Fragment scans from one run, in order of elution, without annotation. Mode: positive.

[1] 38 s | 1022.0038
peakList <- data.frame(Mz = c(101.0028, 455.1863, 554.2178, 636.7172, 755.6318, 771.5543, 815.0588, 943.9973, 944.9725, 945.0352),
  y = c(0.35, 0.21, 0.34, 0.25, 0.22, 0.20, 0.36, 1.00, 0.22, 0.32))

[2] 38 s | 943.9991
peakList <- data.frame(Mz = c(419.8512, 470.7312, 615.9505, 684.6875, 706.7152, 743.6747, 752.9634, 829.9507, 869.4239, 899.5708),
  y = c(0.64, 1.00, 0.69, 0.54, 0.41, 0.36, 0.38, 0.87, 0.62, 0.62))

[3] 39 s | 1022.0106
peakList <- data.frame(Mz = c(103.0615, 515.7098, 697.6909, 711.6924, 802.6216, 863.0152, 921.9938, 944.0032, 945.0086, 947.9686),
  y = c(0.25, 0.27, 0.26, 0.27, 0.35, 0.38, 0.24, 1.00, 0.25, 0.27))

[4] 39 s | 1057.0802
peakList <- data.frame(Mz = c(136.0704, 479.7388, 567.7610, 750.6658, 802.6724, 916.1227, 924.9758, 943.9788, 944.0283, 945.0021),
  y = c(0.37, 0.30, 0.22, 0.31, 0.23, 0.23, 0.22, 1.00, 0.36, 0.21))

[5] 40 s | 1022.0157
peakList <- data.frame(Mz = c(101.0039, 421.3415, 476.7664, 565.0662, 584.7083, 790.6061, 943.3055, 943.9832, 944.9960, 946.0095),
  y = c(0.21, 0.25, 0.19, 0.20, 0.23, 0.26, 0.24, 1.00, 0.19, 0.22))

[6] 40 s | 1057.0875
peakList <- data.frame(Mz = c(136.0782, 140.0683, 598.7484, 674.6371, 767.9869, 778.8527, 930.9367, 943.9832, 944.0699, 945.9973),
  y = c(0.35, 0.37, 0.30, 0.35, 0.29, 0.36, 0.29, 1.00, 0.39, 0.54))

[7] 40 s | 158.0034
peakList <- data.frame(Mz = c(91.5607, 97.9642, 100.9348, 102.7022, 115.9660),
  y = c(0.31, 0.63, 0.43, 0.26, 1.00))

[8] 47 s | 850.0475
peakList <- data.frame(Mz = c(181.9617, 319.9188, 356.8931, 409.3353, 452.9642, 674.6997, 675.9913, 695.0029, 808.0085, 809.0006),
  y = c(0.36, 0.37, 0.38, 0.51, 0.43, 0.36, 0.37, 0.42, 1.00, 1.00))

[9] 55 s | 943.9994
peakList <- data.frame(Mz = c(453.9520, 609.7034, 642.8088, 698.7803, 720.7111, 755.2981, 902.0150, 923.2583, 934.6997, 943.9982),
  y = c(0.27, 0.24, 0.37, 0.36, 0.24, 0.27, 0.35, 0.32, 0.37, 1.00))

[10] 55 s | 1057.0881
peakList <- data.frame(Mz = c(85.0858, 133.9843, 136.0736, 138.0698, 228.9105, 671.9155, 772.0685, 943.9938, 944.9974, 975.9026),
  y = c(0.18, 0.17, 0.52, 0.23, 0.22, 0.16, 0.17, 1.00, 0.28, 0.17))

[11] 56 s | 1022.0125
peakList <- data.frame(Mz = c(101.0008, 587.2475, 614.2184, 662.7632, 824.3531, 932.2004, 943.9830, 944.0760, 944.9781, 945.0303),
  y = c(0.24, 0.26, 0.22, 0.26, 0.22, 0.19, 1.00, 0.23, 0.34, 0.18))

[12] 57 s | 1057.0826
peakList <- data.frame(Mz = c(136.0732, 684.1627, 842.8693, 849.5393, 918.5356, 921.9651, 934.5969, 943.9918, 945.0278, 993.9493),
  y = c(0.60, 0.34, 0.21, 0.23, 0.21, 0.22, 0.19, 1.00, 0.34, 0.20))

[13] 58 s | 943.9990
peakList <- data.frame(Mz = c(231.0719, 276.8332, 342.8434, 506.7953, 645.0662, 657.9915, 702.1785, 805.7047, 815.6505, 943.9889),
  y = c(0.29, 0.21, 0.25, 0.18, 0.22, 0.24, 0.24, 0.22, 0.18, 1.00))

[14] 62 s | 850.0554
peakList <- data.frame(Mz = c(155.9863, 185.9489, 245.9758, 247.9871, 334.1427, 515.7874, 542.3663, 543.9621, 807.9930, 809.0093),
  y = c(0.32, 0.32, 0.35, 0.32, 0.32, 0.37, 0.37, 0.32, 1.00, 0.39))

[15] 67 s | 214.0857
peakList <- data.frame(Mz = c(104.9699, 106.9738, 111.0425, 116.1055, 116.9348, 134.9423, 136.0710, 148.1427, 150.9980, 162.9306),
  y = c(0.54, 0.52, 0.44, 0.51, 0.48, 0.55, 1.00, 0.60, 0.43, 0.43))

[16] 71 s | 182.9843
peakList <- data.frame(Mz = c(97.9676, 98.9590, 100.9278, 113.9622, 118.9429, 124.9718, 126.9667, 138.9672, 141.9583),
  y = c(1.00, 0.41, 0.42, 0.98, 0.53, 0.40, 0.37, 0.50, 0.42))

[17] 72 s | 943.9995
peakList <- data.frame(Mz = c(132.9796, 301.1632, 424.4981, 436.8815, 447.8788, 473.7602, 498.9938, 532.8557, 541.7090, 614.5353),
  y = c(0.70, 0.88, 0.68, 1.00, 0.77, 0.93, 0.82, 0.68, 0.63, 0.63))

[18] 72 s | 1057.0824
peakList <- data.frame(Mz = c(113.1160, 136.0722, 140.0699, 507.8405, 718.9769, 789.9865, 943.9890, 944.9318, 945.0139, 977.9199),
  y = c(0.29, 0.73, 0.24, 0.31, 0.20, 0.20, 1.00, 0.24, 0.37, 0.24))

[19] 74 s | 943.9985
peakList <- data.frame(Mz = c(254.0388, 545.9839, 683.7106, 717.4619, 743.5844, 749.1417, 765.6678, 790.6970, 836.9115, 941.5291),
  y = c(0.63, 1.00, 0.96, 0.69, 0.80, 0.78, 0.78, 0.76, 0.67, 0.94))

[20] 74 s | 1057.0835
peakList <- data.frame(Mz = c(82.0168, 136.0725, 677.9717, 701.6835, 737.7072, 853.9142, 897.9860, 943.9928, 945.0037, 945.1115),
  y = c(0.27, 0.40, 0.31, 0.22, 0.22, 0.21, 0.18, 1.00, 0.31, 0.23))

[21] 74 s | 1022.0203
peakList <- data.frame(Mz = c(206.0102, 452.2194, 478.8730, 615.7496, 670.0708, 723.6917, 752.6432, 824.0917, 943.9980, 944.9988),
  y = c(0.29, 0.34, 0.31, 0.46, 0.33, 0.36, 0.29, 0.30, 1.00, 0.31))

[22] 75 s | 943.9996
peakList <- data.frame(Mz = c(427.8220, 451.5000, 544.8542, 712.4058, 712.8469, 731.3417, 810.5374, 861.6028, 903.0328, 943.9987),
  y = c(0.25, 0.17, 0.19, 0.25, 0.34, 0.22, 0.25, 0.19, 0.21, 1.00))

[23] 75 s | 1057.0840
peakList <- data.frame(Mz = c(114.0982, 136.0733, 149.0185, 580.8172, 612.8783, 757.4559, 780.2098, 816.6802, 943.6310, 943.9944),
  y = c(0.26, 0.77, 0.30, 0.25, 0.24, 0.25, 0.26, 0.28, 0.26, 1.00))

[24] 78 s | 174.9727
peakList <- data.frame(Mz = c(106.9902, 117.1286, 138.9648, 156.9608, 157.9614, 158.9510),
  y = c(0.38, 0.23, 0.22, 1.00, 0.43, 0.27))

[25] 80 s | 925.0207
peakList <- data.frame(Mz = c(543.9531, 565.9566, 677.9833, 678.9697, 789.9875, 922.0080, 923.0149),
  y = c(0.04, 0.05, 0.12, 0.04, 0.10, 1.00, 0.26))

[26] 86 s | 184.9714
peakList <- data.frame(Mz = c(97.9675, 98.9618, 114.9523, 116.9691, 120.9461, 146.9531, 174.9796),
  y = c(0.53, 1.00, 0.40, 0.41, 0.57, 0.51, 0.32))

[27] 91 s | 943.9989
peakList <- data.frame(Mz = c(547.8875, 608.7559, 678.0284, 701.1560, 728.6741, 786.0971, 845.1653, 902.0100, 903.0210, 943.9896),
  y = c(0.21, 0.27, 0.17, 0.19, 0.21, 0.32, 0.18, 0.20, 0.25, 1.00))

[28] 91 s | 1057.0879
peakList <- data.frame(Mz = c(79.0288, 133.9844, 136.0741, 406.2125, 718.5228, 942.2433, 943.9896, 945.0056, 945.0569, 945.9595),
  y = c(0.23, 0.22, 0.93, 0.21, 0.26, 0.20, 1.00, 0.27, 0.19, 0.21))

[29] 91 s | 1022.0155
peakList <- data.frame(Mz = c(100.9969, 495.7176, 536.7724, 695.7537, 820.7349, 870.6057, 886.4635, 897.0255, 943.9868, 945.0026),
  y = c(0.18, 0.17, 0.14, 0.18, 0.19, 0.16, 0.22, 0.19, 1.00, 0.37))

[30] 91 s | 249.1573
peakList <- data.frame(Mz = c(80.0459, 102.9465, 134.9492, 136.0741, 158.9235, 160.9927, 170.1167, 179.8923, 195.1025, 233.1522),
  y = c(0.58, 0.36, 0.40, 1.00, 0.41, 0.33, 0.38, 0.42, 0.33, 0.29))

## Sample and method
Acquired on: maXis
Run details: run type: standard; dose: 10 µM; extract: methanol
Dataset: NIH Pharmacologically Active Library
